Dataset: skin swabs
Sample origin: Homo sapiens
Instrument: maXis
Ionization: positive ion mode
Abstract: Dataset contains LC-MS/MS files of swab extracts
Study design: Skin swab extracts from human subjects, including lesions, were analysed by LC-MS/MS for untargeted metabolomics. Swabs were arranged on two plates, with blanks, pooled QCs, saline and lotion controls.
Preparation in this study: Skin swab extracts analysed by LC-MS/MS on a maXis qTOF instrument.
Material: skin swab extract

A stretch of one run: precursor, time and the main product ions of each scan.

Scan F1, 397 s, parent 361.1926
{"productMz": [81.0690, 107.0702, 163.1532, 195.1277, 240.2404, 245.1908, 255.2119, 281.2439, 283.2563, 301.2172, 322.2668, 341.2888, 343.3071, 359.3277], "I": [55, 58, 57, 145, 60, 71, 117, 999, 56, 113, 101, 160, 57, 66]}

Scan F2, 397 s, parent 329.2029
{"productMz": [171.0820, 187.1107, 188.1152, 211.0763, 226.1329, 227.1387, 269.1880, 277.0923, 313.1492, 327.3258], "I": [220, 999, 509, 94, 215, 158, 373, 101, 117, 202]}

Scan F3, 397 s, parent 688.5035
{"productMz": [89.0590, 118.0881, 133.0861, 177.1096, 228.1240, 282.2573, 289.2207, 352.2027, 452.2556, 511.3268, 528.8027, 627.4689, 686.4233, 686.4848], "I": [375, 432, 700, 416, 465, 363, 379, 375, 412, 416, 458, 534, 999, 401]}

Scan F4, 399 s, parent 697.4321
{"productMz": [103.0733, 133.0928, 185.1886, 199.0953, 229.2152, 281.2461, 282.2468, 347.1661, 361.2151, 435.2227, 597.3279, 693.4819, 694.4797, 695.4413], "I": [52, 58, 43, 58, 56, 999, 116, 52, 93, 44, 69, 65, 122, 105]}

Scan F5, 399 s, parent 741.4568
{"productMz": [185.0782, 287.1446, 383.1834, 384.1871, 385.1781, 391.1977, 428.7354, 621.3915, 641.3546, 737.5226, 738.4406, 738.5320, 739.4198, 739.4903], "I": [187, 182, 999, 542, 210, 192, 182, 187, 155, 179, 202, 324, 363, 329]}

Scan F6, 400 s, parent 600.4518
{"productMz": [115.1143, 133.0979, 141.0848, 173.1664, 185.1508, 205.1431, 231.1896, 247.0373, 261.2237, 289.2377, 331.1982, 337.2245, 459.0528, 583.4449], "I": [712, 476, 375, 405, 691, 350, 409, 392, 788, 358, 350, 527, 388, 999]}

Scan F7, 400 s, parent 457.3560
{"productMz": [175.1470, 189.1686, 203.1844, 219.2117, 253.1849, 315.1860, 315.2288, 377.1757, 395.1786, 413.1793, 439.3499, 440.3600, 441.3790, 455.3156], "I": [307, 481, 341, 452, 414, 348, 341, 631, 999, 406, 544, 460, 452, 464]}

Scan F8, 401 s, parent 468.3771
{"productMz": [89.0597, 127.1490, 133.0874, 134.0894, 169.1968, 177.1132, 178.1152, 257.2469, 283.1741, 451.3642, 452.3684, 453.3719], "I": [24, 21, 94, 22, 44, 60, 26, 33, 100, 999, 222, 38]}

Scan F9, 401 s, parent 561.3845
{"productMz": [89.0717, 133.0860, 134.0866, 199.1311, 209.1214, 245.1372, 261.2235, 296.2308, 305.2455, 497.3459, 515.0471, 543.3793, 544.3903, 545.4027], "I": [326, 808, 250, 313, 306, 313, 859, 240, 375, 237, 252, 999, 701, 268]}

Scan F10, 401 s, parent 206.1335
{"productMz": [76.0744, 170.1097, 188.1269], "I": [315, 202, 999]}

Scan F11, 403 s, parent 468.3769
{"productMz": [85.0576, 89.0590, 133.0845, 177.1111, 195.1258, 238.1002, 253.1662, 297.2440, 315.1803, 341.2562, 409.2824, 411.3366, 451.3611, 452.3628], "I": [266, 279, 533, 387, 248, 272, 260, 266, 251, 284, 239, 342, 999, 857]}

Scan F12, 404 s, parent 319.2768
{"productMz": [89.0573, 99.1179, 107.0731, 133.0872, 151.0942, 152.0998, 193.1252, 202.1601, 202.8699, 225.1557, 257.2300, 300.2637, 301.2188, 302.2228], "I": [232, 110, 110, 288, 999, 103, 93, 74, 95, 120, 138, 86, 88, 96]}

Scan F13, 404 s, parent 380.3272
{"productMz": [89.0602, 133.0805, 163.1439, 169.1796, 177.1134, 195.0806, 195.1204, 281.2380, 319.2294, 323.1985, 343.2261, 363.3091, 364.3130, 380.3319], "I": [75, 70, 77, 85, 140, 74, 273, 108, 85, 97, 85, 999, 124, 64]}

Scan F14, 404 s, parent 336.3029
{"productMz": [89.0620, 91.0558, 115.0736, 118.0844, 128.1021, 151.0977, 152.1005, 228.9766, 257.2532, 272.8829, 319.2818, 320.2251, 320.2854, 320.3192], "I": [383, 145, 156, 143, 102, 609, 216, 98, 118, 155, 999, 93, 221, 171]}

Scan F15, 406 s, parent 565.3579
{"productMz": [175.1310, 175.9925, 178.9644, 219.1578, 229.2119, 299.7266, 322.2641, 465.2408, 466.2485, 487.3543, 488.3515, 562.3674, 562.8771, 563.3598], "I": [461, 306, 332, 369, 472, 298, 490, 451, 311, 999, 319, 933, 672, 799]}

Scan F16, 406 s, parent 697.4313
{"productMz": [147.0965, 185.1943, 199.0815, 206.1424, 243.1194, 245.1515, 259.2391, 281.1382, 303.1319, 341.2033, 359.2863, 597.3354, 637.4431, 695.5225], "I": [673, 883, 681, 759, 999, 697, 751, 782, 805, 689, 836, 921, 697, 728]}

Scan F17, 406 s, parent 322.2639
{"productMz": [135.1123, 152.0958, 174.0648, 265.0555, 279.1100, 303.2395], "I": [445, 382, 772, 617, 999, 765]}

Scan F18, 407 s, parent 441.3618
{"productMz": [81.0704, 121.1047, 123.1189, 147.1154, 167.1039, 177.1122, 191.1795, 219.1254, 221.1399, 231.2063, 289.1674, 313.2852, 315.2682, 423.3621], "I": [625, 576, 692, 500, 482, 803, 879, 504, 687, 567, 477, 879, 727, 999]}

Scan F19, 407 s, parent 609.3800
{"productMz": [95.0891, 125.1299, 133.0855, 145.1194, 211.1236, 227.1209, 262.2027, 395.2794, 509.2733, 531.3940, 532.3881, 563.8920, 582.0804, 606.4385], "I": [283, 371, 296, 326, 440, 300, 384, 374, 309, 999, 475, 391, 300, 316]}

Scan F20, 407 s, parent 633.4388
{"productMz": [101.0959, 165.0894, 196.0861, 234.1661, 283.1809, 306.2495, 381.2547, 513.3727, 514.3832, 553.4330, 630.4033, 630.4943, 631.3663, 631.4400], "I": [408, 508, 404, 467, 400, 464, 384, 408, 552, 999, 508, 903, 616, 739]}

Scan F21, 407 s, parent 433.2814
{"productMz": [111.0764, 117.0911, 133.0852, 177.1086, 215.1419, 228.1240, 257.1156, 311.2104, 312.2980, 313.8232, 417.3166, 431.2789, 431.3869, 431.7802], "I": [108, 88, 269, 154, 88, 132, 92, 103, 92, 81, 96, 999, 166, 418]}

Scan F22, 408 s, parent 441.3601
{"productMz": [95.0875, 125.0979, 137.1358, 195.1718, 203.1405, 203.1819, 221.1889, 234.2110, 297.2633, 315.2767, 316.2744, 340.2125, 423.3645, 424.3565], "I": [422, 268, 387, 321, 243, 270, 377, 202, 249, 204, 422, 276, 999, 410]}

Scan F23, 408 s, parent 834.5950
{"productMz": [133.0878, 175.0938, 177.1110, 219.1244, 248.0034, 265.1653, 283.2648, 347.2062, 376.3151, 635.3914, 649.3879, 831.4904, 832.4523, 832.5872], "I": [670, 381, 999, 237, 270, 282, 237, 262, 334, 388, 334, 542, 255, 242]}

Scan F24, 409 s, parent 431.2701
{"productMz": [89.0587, 133.0852, 177.1142, 183.0667, 193.1197, 197.1065, 210.1120, 287.1650, 329.1868, 329.6885, 428.7791, 429.2906, 429.3216, 431.2739], "I": [223, 169, 201, 158, 152, 155, 154, 172, 509, 255, 138, 141, 244, 999]}

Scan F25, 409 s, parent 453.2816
{"productMz": [127.1469, 133.0863, 133.1007, 205.1400, 205.2447, 229.1553, 271.1517, 315.1837, 351.2051, 356.2565, 367.2363, 369.2811, 387.2554, 450.7849], "I": [364, 394, 349, 526, 566, 379, 403, 384, 999, 443, 394, 428, 438, 344]}

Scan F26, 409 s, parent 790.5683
{"productMz": [89.0620, 133.0862, 155.1014, 215.2111, 325.2747, 326.2754, 405.2314, 405.3516, 427.2181, 551.3458, 591.3568, 605.3912, 787.4765, 788.5922], "I": [143, 999, 143, 130, 815, 273, 286, 132, 172, 136, 279, 138, 141, 147]}

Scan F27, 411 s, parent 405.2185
{"productMz": [129.0182, 157.0127, 185.0824, 259.1497, 260.1533, 313.2821, 325.2718, 326.2775, 327.2833, 329.1559], "I": [53, 26, 42, 29, 28, 26, 999, 165, 22, 57]}

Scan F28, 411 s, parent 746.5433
{"productMz": [89.0635, 133.0862, 134.0871, 177.1105, 265.1621, 291.2246, 309.1919, 341.2651, 355.2219, 361.2068, 390.2964, 547.3336, 695.8494, 744.5694], "I": [288, 999, 312, 894, 402, 188, 195, 216, 188, 193, 173, 436, 213, 210]}

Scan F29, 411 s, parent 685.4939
{"productMz": [89.0602, 133.0871, 177.1106, 221.1413, 228.1254, 265.1586, 303.2920, 309.1955, 421.1823, 460.2846, 503.3084, 504.3129, 505.3242, 683.4382], "I": [65, 433, 98, 55, 35, 36, 47, 126, 35, 28, 999, 269, 57, 34]}

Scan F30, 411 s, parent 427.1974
{"productMz": [117.0669, 142.9357, 151.1034, 191.1821, 205.1667, 241.1942, 263.1440, 271.1595, 311.2929, 347.2436, 365.1891, 411.2800, 425.2172, 425.3544], "I": [55, 56, 48, 47, 54, 48, 57, 54, 84, 47, 113, 58, 999, 89]}
